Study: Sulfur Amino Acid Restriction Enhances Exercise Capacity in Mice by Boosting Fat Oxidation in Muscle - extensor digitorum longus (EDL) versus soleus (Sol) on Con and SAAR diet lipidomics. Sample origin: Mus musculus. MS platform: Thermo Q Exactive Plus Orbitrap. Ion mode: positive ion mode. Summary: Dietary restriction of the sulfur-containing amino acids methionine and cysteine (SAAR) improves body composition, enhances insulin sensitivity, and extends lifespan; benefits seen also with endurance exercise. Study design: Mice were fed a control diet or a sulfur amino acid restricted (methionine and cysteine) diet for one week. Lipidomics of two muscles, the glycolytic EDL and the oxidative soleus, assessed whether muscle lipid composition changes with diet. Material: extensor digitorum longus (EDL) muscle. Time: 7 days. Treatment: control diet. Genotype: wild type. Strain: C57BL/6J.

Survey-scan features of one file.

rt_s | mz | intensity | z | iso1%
770 | 880.590 | 5.3e5 | 1 | 59
770 | 823.561 | 5.1e5 | - | -
770 | 662.475 | 3.1e5 | - | -
772 | 887.563 | 2.8e6 | 1 | 55
772 | 627.534 | 2.4e6 | 1 | 49
772 | 760.490 | 9.9e5 | 1 | 50
773 | 852.553 | 1.7e6 | 1 | 56
773 | 777.842 | 3.8e5 | 1 | 45
773 | 836.590 | 3.4e5 | 1 | 55
773 | 816.491 | 3.3e5 | 1 | 62
774 | 385.346 | 6.3e5 | 1 | 39
774 | 766.538 | 6.2e5 | 1 | 46
774 | 594.581 | 4.3e5 | 1 | 43
774 | 777.612 | 3.8e5 | - | -
774 | 734.550 | 3.2e5 | - | -
776 | 779.227 | 3.4e5 | - | -
777 | 776.520 | 1.9e6 | 1 | 51
777 | 649.401 | 9.9e5 | 1 | 44
778 | 366.372 | 2.7e6 | 1 | 24
778 | 696.474 | 2.4e6 | 1 | 47
778 | 679.448 | 1.1e6 | 1 | 52
778 | 409.403 | 8.3e5 | 1 | 33
778 | 355.320 | 6.3e5 | - | -
778 | 517.388 | 3.3e5 | 1 | 33
778 | 666.427 | 3.2e5 | 1 | 62
780 | 733.546 | 1.8e6 | - | -
780 | 753.523 | 1.7e6 | - | -
780 | 369.335 | 1.4e6 | 1 | 21
780 | 858.524 | 1.1e6 | 1 | 55
780 | 794.546 | 1.1e6 | 1 | 56
780 | 850.534 | 1.0e6 | 1 | 52
780 | 768.532 | 9.2e5 | 1 | 56
780 | 420.318 | 6.4e5 | - | -
780 | 489.393 | 5.4e5 | 1 | 29
780 | 750.563 | 4.9e5 | 1 | 57
780 | 740.500 | 4.8e5 | 1 | 46
780 | 493.388 | 3.6e5 | 1 | 44
780 | 812.558 | 3.5e5 | 1 | 65
780 | 783.549 | 3.5e5 | - | -
781 | 816.552 | 2.0e6 | 1 | 59
781 | 418.331 | 8.1e5 | 1 | 27
781 | 812.541 | 6.9e5 | 1 | 57
781 | 407.351 | 4.6e5 | 1 | 31
781 | 788.542 | 4.6e5 | 1 | 48
781 | 721.584 | 4.0e5 | 1 | 42
781 | 913.579 | 3.8e5 | 1 | 56
781 | 491.482 | 3.3e5 | 1 | 44
783 | 930.606 | 9.3e5 | 1 | 63
783 | 792.574 | 5.5e5 | 1 | 46
783 | 676.302 | 4.7e5 | 1 | 31
783 | 603.534 | 3.3e5 | 1 | 57
783 | 740.519 | 3.3e5 | 1 | 60
784 | 738.744 | 8.4e5 | 1 | 56
784 | 764.759 | 7.2e5 | 1 | 48
784 | 752.759 | 6.8e5 | 1 | 60
787 | 725.555 | 2.3e6 | 1 | 39
787 | 613.270 | 1.7e6 | 1 | 21
787 | 837.573 | 6.6e5 | 1 | 46
787 | 805.280 | 6.0e5 | 1 | 49
787 | 862.605 | 4.4e5 | 1 | 46
787 | 644.466 | 4.2e5 | 1 | 59
787 | 647.642 | 4.0e5 | - | -
787 | 809.586 | 3.5e5 | - | -
788 | 808.564 | 1.3e6 | 1 | 16
788 | 810.504 | 1.1e6 | 1 | 60
790 | 906.606 | 6.6e5 | 1 | 56
790 | 803.820 | 5.0e5 | 1 | 62
790 | 851.589 | 4.7e5 | 1 | 54
791 | 783.562 | 2.2e6 | 1 | 14
791 | 688.490 | 6.4e5 | - | -
791 | 842.507 | 5.2e5 | 1 | 46
791 | 834.562 | 4.7e5 | 1 | 51
792 | 730.681 | 1.3e6 | 1 | 48
792 | 760.564 | 4.5e5 | - | -
792 | 712.489 | 3.8e5 | 1 | 43
794 | 758.712 | 2.7e6 | 1 | 55
794 | 772.728 | 2.3e6 | 1 | 61
794 | 447.346 | 9.5e5 | 1 | 31
794 | 743.676 | 8.1e5 | 1 | 48
794 | 802.739 | 7.5e5 | 1 | 54
794 | 723.578 | 6.6e5 | 1 | 45
794 | 384.325 | 4.3e5 | 1 | 28
794 | 638.607 | 4.1e5 | - | -
795 | 867.584 | 1.6e6 | 1 | 49
795 | 411.382 | 6.1e5 | 1 | 32
795 | 630.511 | 3.8e5 | 1 | 43
795 | 553.389 | 3.7e5 | 1 | 35
795 | 816.574 | 3.5e5 | 1 | 43
795 | 689.494 | 3.3e5 | - | -
796 | 705.939 | 4.7e5 | 1 | 41
796 | 383.351 | 4.1e5 | - | -
796 | 707.144 | 3.9e5 | 1 | 41
796 | 491.482 | 3.2e5 | - | -
796 | 839.562 | 3.1e5 | - | -
798 | 850.557 | 5.6e5 | 1 | 43
798 | 744.494 | 3.8e5 | 1 | 54
798 | 818.732 | 3.2e5 | - | -
799 | 894.599 | 3.2e5 | 1 | 64
801 | 679.448 | 1.8e6 | 1 | 47
801 | 814.534 | 1.2e6 | 1 | 44
801 | 766.535 | 8.0e5 | 1 | 53
801 | 834.600 | 3.2e5 | - | -
802 | 784.487 | 1.1e6 | 1 | 37
802 | 381.335 | 4.7e5 | - | -
802 | 621.486 | 4.4e5 | - | -
802 | 876.549 | 4.1e5 | 1 | 68
803 | 714.506 | 2.4e6 | 1 | 47
805 | 738.506 | 2.8e6 | 1 | 37
805 | 519.513 | 7.0e5 | 1 | 41
805 | 868.525 | 3.4e5 | 1 | 76
805 | 831.323 | 3.2e5 | - | -
806 | 829.806 | 5.5e5 | 1 | 53
806 | 764.556 | 4.3e5 | 1 | 62
808 | 491.409 | 9.2e5 | 1 | 36
808 | 591.570 | 3.1e5 | 1 | 59
809 | 608.597 | 6.3e5 | 1 | 52
809 | 831.339 | 3.4e5 | 1 | 51
810 | 647.421 | 1.5e6 | 1 | 49
810 | 731.927 | 8.6e5 | 1 | 42
810 | 524.373 | 3.9e5 | 1 | 36
812 | 538.555 | 2.2e6 | 1 | 46
812 | 521.528 | 1.5e6 | 1 | 44
812 | 416.388 | 5.4e5 | 1 | 14
812 | 489.441 | 4.1e5 | 1 | 35
813 | 733.188 | 1.1e6 | 1 | 42
813 | 790.557 | 9.2e5 | 1 | 69
813 | 664.489 | 6.8e5 | 1 | 35
814 | 849.668 | 6.2e5 | 1 | 58
814 | 743.540 | 5.2e5 | 2 | 87
816 | 731.912 | 5.3e5 | 1 | 45
816 | 649.402 | 4.2e5 | 1 | 58
816 | 700.570 | 3.5e5 | - | -
817 | 750.505 | 1.6e6 | 1 | 56
817 | 790.607 | 3.6e5 | 1 | 65
819 | 445.367 | 9.3e5 | 1 | 33
819 | 720.497 | 8.4e5 | 1 | 44
819 | 699.638 | 6.1e5 | 1 | 34
819 | 816.551 | 5.1e5 | - | -
819 | 552.635 | 3.2e5 | - | -
819 | 411.382 | 3.2e5 | - | -
820 | 810.502 | 2.7e6 | 1 | 45
820 | 649.302 | 1.2e6 | 1 | 24
820 | 723.601 | 7.4e5 | 1 | 37
820 | 654.258 | 6.8e5 | 1 | 28
820 | 707.605 | 5.0e5 | 1 | 52
820 | 684.611 | 3.8e5 | - | -
820 | 423.361 | 3.8e5 | - | -
820 | 762.598 | 3.6e5 | 1 | 59
821 | 647.502 | 8.1e5 | 1 | 57
821 | 423.419 | 7.6e5 | 1 | 28
821 | 747.600 | 5.5e5 | 1 | 53
821 | 385.346 | 4.8e5 | 1 | 30
821 | 984.877 | 4.4e5 | 1 | 34
821 | 704.629 | 4.3e5 | - | -
821 | 729.650 | 4.1e5 | - | -
821 | 905.636 | 3.8e5 | 1 | 56
821 | 742.573 | 3.5e5 | 1 | 49
823 | 694.458 | 1.5e6 | 1 | 39
823 | 691.313 | 4.8e5 | - | -
823 | 713.655 | 4.2e5 | - | -
824 | 690.506 | 1.8e6 | 1 | 34
824 | 690.541 | 7.1e5 | - | -
824 | 864.621 | 3.8e5 | - | -
824 | 844.524 | 3.7e5 | - | -
826 | 805.844 | 2.3e6 | 1 | 45
826 | 807.310 | 2.1e6 | 1 | 49
826 | 963.903 | 8.9e5 | 1 | 64
826 | 924.688 | 7.5e5 | - | -
826 | 817.555 | 5.0e5 | 2 | 88
827 | 807.301 | 2.2e6 | 1 | 45
827 | 808.300 | 1.2e6 | 1 | 31
827 | 879.657 | 5.4e5 | 1 | 61
827 | 806.315 | 3.4e5 | - | -
828 | 806.835 | 1.3e6 | - | -
828 | 758.900 | 3.3e5 | - | -
831 | 923.684 | 9.0e5 | - | -
831 | 757.909 | 7.3e5 | 1 | 42
831 | 776.524 | 4.6e5 | 1 | 62
831 | 875.685 | 3.6e5 | 1 | 66
831 | 806.333 | 3.5e5 | - | -
832 | 805.831 | 1.4e6 | - | -
832 | 759.233 | 7.0e5 | 1 | 52
832 | 781.861 | 4.1e5 | - | -
834 | 807.290 | 9.8e5 | - | -
834 | 781.870 | 7.9e5 | 1 | 41
834 | 757.898 | 7.6e5 | 1 | 41
835 | 783.271 | 6.9e5 | 1 | 48
835 | 759.242 | 5.6e5 | 1 | 45
835 | 781.879 | 5.5e5 | 1 | 60
835 | 899.682 | 4.1e5 | - | -
835 | 794.061 | 3.8e5 | - | -
837 | 783.260 | 6.1e5 | 1 | 54
837 | 814.570 | 4.8e5 | - | -
838 | 804.552 | 2.3e6 | 1 | 47
838 | 791.540 | 6.9e5 | - | -
838 | 836.540 | 3.4e5 | 1 | 54
838 | 766.573 | 3.4e5 | - | -
839 | 814.536 | 2.6e6 | 1 | 59
839 | 792.553 | 2.3e6 | 1 | 43
839 | 369.351 | 1.5e6 | 1 | 30
